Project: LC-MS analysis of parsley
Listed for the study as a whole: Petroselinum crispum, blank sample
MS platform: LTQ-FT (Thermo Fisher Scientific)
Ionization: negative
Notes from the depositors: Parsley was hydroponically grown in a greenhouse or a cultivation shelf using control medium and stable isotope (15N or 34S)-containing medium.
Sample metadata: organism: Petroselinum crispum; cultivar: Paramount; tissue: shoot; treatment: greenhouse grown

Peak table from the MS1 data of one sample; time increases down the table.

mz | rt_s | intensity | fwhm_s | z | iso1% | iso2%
993.3824 | 2259 | 5.6e4 | 21 | 1 | 55 | 14
1234.3192 | 2259 | 3.3e4 | 24 | - | - | -
593.1332 | 2259 | 2.6e4 | 24 | - | - | -
515.1412 | 2259 | 2.2e4 | 24 | 1 | 22 | -
947.2460 | 2259 | 1.9e4 | 12 | 1 | 49 | -
387.1664 | 2263 | 7.9e4 | 19 | 1 | 18 | -
533.1516 | 2263 | 5.2e4 | 29 | 1 | 23 | -
863.3196 | 2263 | 4.8e4 | 19 | 1 | 40 | -
755.1827 | 2263 | 3.6e4 | 14 | 1 | 35 | -
1071.3207 | 2263 | 2.9e4 | 14 | 1 | 39 | -
547.1673 | 2263 | 2.5e4 | 42 | - | - | -
581.5925 | 2263 | 2.2e4 | 17 | - | - | -
857.3095 | 2263 | 2.1e4 | 12 | 1 | 36 | -
695.1462 | 2266 | 9.0e4 | 14 | 1 | 29 | -
471.1512 | 2266 | 4.7e4 | 14 | 1 | 20 | -
609.2039 | 2266 | 4.1e4 | 21 | 1 | 28 | -
477.1041 | 2266 | 2.2e4 | 14 | - | - | -
377.1820 | 2268 | 3.2e4 | 18 | - | - | -
951.4072 | 2268 | 2.9e4 | 16 | 1 | 43 | -
811.3243 | 2268 | 2.2e4 | 25 | 1 | 38 | -
563.1985 | 2268 | 2.2e4 | 13 | 1 | 25 | -
933.3610 | 2268 | 1.8e4 | 14 | 1 | 49 | -
815.2979 | 2270 | 2.5e4 | 20 | 1 | 29 | -
437.2032 | 2270 | 2.1e4 | 17 | - | - | -
711.3080 | 2273 | 4.7e4 | 13 | - | - | -
887.2094 | 2273 | 2.9e4 | 27 | 1 | 42 | -
637.2717 | 2273 | 2.0e4 | 22 | 1 | 23 | -
665.3030 | 2273 | 1.9e4 | 13 | - | - | -
405.1770 | 2273 | 1.8e4 | 15 | - | - | -
969.4182 | 2275 | 6.1e4 | 33 | 1 | 46 | 16
579.2300 | 2275 | 3.8e4 | 15 | 1 | 30 | -
897.3973 | 2276 | 2.0e4 | 17 | 1 | 45 | -
433.2083 | 2278 | 3.7e4 | 23 | 1 | 31 | -
833.3081 | 2278 | 3.7e4 | 27 | 1 | 36 | -
981.3820 | 2278 | 2.1e4 | 12 | 1 | 42 | -
385.1142 | 2278 | 1.9e4 | 17 | - | - | -
587.1257 | 2278 | 1.9e4 | 23 | - | - | -
755.2410 | 2278 | 1.8e4 | 12 | - | - | -
561.2587 | 2281 | 3.9e4 | 10 | 1 | 21 | -
607.2642 | 2281 | 3.7e4 | 12 | - | - | -
679.2095 | 2281 | 3.5e4 | 15 | 1 | 44 | -
1027.4603 | 2281 | 3.0e4 | 26 | 1 | 43 | -
519.1723 | 2281 | 2.9e4 | 25 | 1 | 31 | -
581.6052 | 2281 | 2.1e4 | 44 | - | - | -
837.3397 | 2283 | 9.7e4 | 15 | 1 | 38 | 8
835.3245 | 2283 | 5.2e4 | 20 | 1 | 36 | -
799.2098 | 2283 | 3.8e4 | 13 | 1 | 43 | -
650.0090 | 2283 | 3.1e4 | 27 | - | - | -
447.1429 | 2283 | 2.7e4 | 11 | 1 | 31 | -
613.8988 | 2283 | 2.4e4 | 17 | - | - | -
401.1359 | 2283 | 2.4e4 | 15 | 1 | 31 | -
593.2090 | 2283 | 2.4e4 | 27 | 1 | 29 | -
885.3602 | 2283 | 2.3e4 | 15 | 1 | 33 | -
725.2147 | 2283 | 2.2e4 | 15 | - | - | -
695.3134 | 2283 | 2.1e4 | 15 | - | - | -
577.2145 | 2285 | 6.3e4 | 15 | 1 | 24 | -
791.2441 | 2285 | 3.6e4 | 13 | - | - | -
581.5867 | 2285 | 3.6e4 | 13 | - | - | -
889.2974 | 2285 | 3.1e4 | 18 | 1 | 54 | -
447.1402 | 2285 | 2.2e4 | 18 | 1 | 37 | -
552.5090 | 2285 | 2.1e4 | 11 | - | - | -
1104.9941 | 2285 | 1.9e4 | 20 | - | - | -
464.1414 | 2287 | 4.7e4 | 17 | - | - | -
355.1037 | 2287 | 3.3e4 | 19 | - | - | -
729.2613 | 2287 | 3.3e4 | 15 | 1 | 42 | -
401.1521 | 2287 | 2.5e4 | 15 | - | - | -
803.2979 | 2289 | 6.8e4 | 15 | 1 | 31 | -
907.3453 | 2289 | 6.5e4 | 21 | 1 | 44 | -
1251.4568 | 2289 | 4.9e4 | 11 | 1 | 68 | 28
581.6157 | 2289 | 4.0e4 | 7 | - | - | -
437.1224 | 2289 | 4.0e4 | 19 | 1 | 26 | 38
839.2748 | 2289 | 2.4e4 | 15 | - | - | -
561.1995 | 2289 | 2.2e4 | 72 | - | - | -
905.3285 | 2289 | 1.9e4 | 25 | 1 | 42 | -
856.2097 | 2289 | 1.8e4 | 17 | - | - | -
539.2348 | 2289 | 1.8e4 | 17 | - | - | -
964.8367 | 2291 | 3.7e4 | 58 | - | - | -
526.2242 | 2291 | 3.7e4 | 14 | - | - | -
875.3556 | 2291 | 3.6e4 | 19 | 1 | 33 | -
401.1396 | 2291 | 3.6e4 | 11 | - | - | -
401.1380 | 2291 | 3.2e4 | 19 | - | - | -
447.1436 | 2291 | 2.8e4 | 8 | 1 | 29 | -
1160.4138 | 2291 | 2.7e4 | 13 | - | - | -
519.2158 | 2291 | 2.7e4 | 58 | - | - | -
562.0768 | 2291 | 2.5e4 | 62 | - | - | -
1124.1262 | 2291 | 2.2e4 | 66 | - | - | -
1127.6533 | 2291 | 2.1e4 | 38 | - | - | -
1105.0452 | 2291 | 1.9e4 | 15 | - | - | -
481.2660 | 2294 | 4.1e4 | 15 | - | - | -
907.3094 | 2294 | 3.4e4 | 15 | 1 | 48 | -
985.3567 | 2294 | 3.2e4 | 15 | 1 | 56 | -
883.4173 | 2294 | 3.1e4 | 14 | 1 | 44 | -
736.6816 | 2294 | 2.6e4 | 38 | - | - | -
480.4523 | 2294 | 2.5e4 | 29 | - | - | -
499.1226 | 2294 | 2.4e4 | 19 | - | - | -
1158.4080 | 2294 | 2.2e4 | 10 | - | - | -
839.3191 | 2294 | 2.0e4 | 17 | 1 | 42 | -
1231.3731 | 2296 | 6.0e4 | 10 | 1 | 61 | -
1215.3982 | 2296 | 5.3e4 | 12 | 1 | 66 | 21
714.2442 | 2296 | 3.5e4 | 12 | 1 | 37 | -
